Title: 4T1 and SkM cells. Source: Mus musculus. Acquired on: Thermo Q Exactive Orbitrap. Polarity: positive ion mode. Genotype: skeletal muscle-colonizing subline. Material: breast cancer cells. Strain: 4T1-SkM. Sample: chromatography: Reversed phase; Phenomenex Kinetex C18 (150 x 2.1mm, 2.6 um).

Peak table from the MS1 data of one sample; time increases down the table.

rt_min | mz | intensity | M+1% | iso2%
4.44 | 114.021 | 9.9e4 | - | -
4.44 | 138.055 | 4.0e4 | - | -
4.45 | 118.942 | 9.2e4 | - | -
4.45 | 177.980 | 8.8e4 | - | -
4.45 | 289.927 | 5.7e4 | - | -
4.45 | 144.138 | 3.8e4 | - | -
4.45 | 211.169 | 3.6e4 | - | -
4.45 | 179.014 | 3.5e4 | - | -
4.45 | 112.956 | 4.6e4 | - | -
4.45 | 330.916 | 3.7e4 | - | -
4.45 | 176.013 | 3.3e4 | - | -
4.45 | 190.003 | 3.2e4 | - | -
4.45 | 143.963 | 3.1e4 | - | -
4.45 | 247.467 | 2.4e4 | - | -
4.46 | 90.948 | 1.7e5 | - | -
4.46 | 115.050 | 3.7e4 | - | -
4.46 | 267.901 | 3.5e4 | - | -
4.46 | 89.002 | 3.3e4 | - | -
4.46 | 170.488 | 3.3e4 | - | -
4.46 | 138.991 | 6.3e4 | - | -
4.46 | 290.912 | 4.6e4 | - | -
4.46 | 143.011 | 4.2e4 | - | -
4.46 | 154.486 | 4.1e4 | - | -
4.46 | 308.857 | 3.7e4 | - | -
4.47 | 126.989 | 5.7e4 | - | -
4.47 | 234.947 | 4.3e4 | - | -
4.47 | 129.055 | 3.7e4 | - | -
4.47 | 296.859 | 3.6e4 | - | -
4.47 | 140.985 | 3.4e4 | - | -
4.47 | 228.232 | 3.3e4 | - | -
4.47 | 197.153 | 3.0e4 | - | -
4.48 | 163.984 | 4.1e4 | - | -
4.49 | 161.970 | 1.3e5 | - | -
4.49 | 83.517 | 3.5e4 | - | -
4.49 | 584.088 | 3.1e4 | - | -
4.49 | 115.968 | 3.0e4 | - | -
4.49 | 126.989 | 7.1e4 | - | -
4.49 | 100.029 | 5.3e4 | - | -
4.50 | 157.974 | 2.2e5 | - | -
4.50 | 97.040 | 3.7e4 | - | -
4.50 | 121.101 | 3.3e4 | - | -
4.50 | 101.984 | 3.1e4 | - | -
4.50 | 116.107 | 3.1e4 | - | -
4.50 | 168.990 | 3.1e4 | - | -
4.50 | 295.896 | 2.7e4 | - | -
4.50 | 149.940 | 3.1e5 | - | -
4.50 | 151.937 | 1.0e5 | - | -
4.50 | 118.967 | 7.5e4 | - | -
4.50 | 173.985 | 6.7e4 | - | -
4.50 | 163.965 | 5.5e4 | - | -
4.51 | 173.978 | 3.1e4 | - | -
4.51 | 209.154 | 2.7e4 | - | -
4.53 | 163.940 | 3.7e4 | - | -
4.53 | 173.989 | 3.2e4 | - | -
4.53 | 90.008 | 9.6e4 | - | -
4.53 | 132.035 | 4.1e4 | - | -
4.53 | 119.081 | 3.3e4 | - | -
4.53 | 99.080 | 2.8e4 | - | -
4.54 | 182.962 | 6.0e4 | - | -
4.54 | 198.977 | 3.5e4 | - | -
4.54 | 187.133 | 3.2e4 | - | -
4.54 | 101.012 | 2.6e4 | - | -
4.55 | 88.525 | 6.0e4 | - | -
4.55 | 160.969 | 6.8e4 | - | -
4.55 | 341.003 | 3.2e4 | - | -
4.55 | 228.986 | 3.0e4 | - | -
4.55 | 137.964 | 2.9e4 | - | -
4.55 | 268.104 | 2.6e4 | - | -
4.55 | 285.893 | 2.5e4 | - | -
4.55 | 112.509 | 2.4e4 | - | -
4.56 | 178.975 | 3.6e4 | - | -
4.56 | 170.488 | 2.7e4 | - | -
4.56 | 201.018 | 2.5e4 | - | -
4.57 | 100.029 | 4.5e4 | - | -
4.57 | 166.086 | 3.6e4 | - | -
4.57 | 239.935 | 3.1e4 | - | -
4.59 | 108.958 | 9.6e4 | - | -
4.59 | 405.009 | 4.7e4 | - | -
4.59 | 179.493 | 4.6e4 | - | -
4.59 | 128.042 | 3.0e4 | - | -
4.59 | 318.907 | 2.9e4 | - | -
4.60 | 153.956 | 4.3e4 | - | -
4.60 | 87.055 | 3.4e4 | - | -
4.60 | 290.913 | 2.5e4 | - | -
4.61 | 103.087 | 2.9e4 | - | -
4.61 | 101.984 | 2.3e4 | - | -
4.61 | 142.123 | 2.1e4 | - | -
4.61 | 100.957 | 2.0e4 | - | -
4.61 | 136.953 | 5.8e4 | - | -
4.61 | 111.055 | 2.7e4 | - | -
4.61 | 120.015 | 2.4e4 | - | -
4.62 | 101.012 | 3.1e4 | - | -
4.62 | 131.997 | 2.2e4 | - | -
4.63 | 108.536 | 4.1e4 | - | -
4.64 | 67.510 | 3.1e4 | - | -
4.64 | 90.008 | 5.3e4 | - | -
4.64 | 252.943 | 2.8e4 | - | -
4.65 | 107.950 | 4.9e4 | - | -
4.65 | 113.023 | 2.9e4 | - | -
4.65 | 100.033 | 2.3e5 | - | -
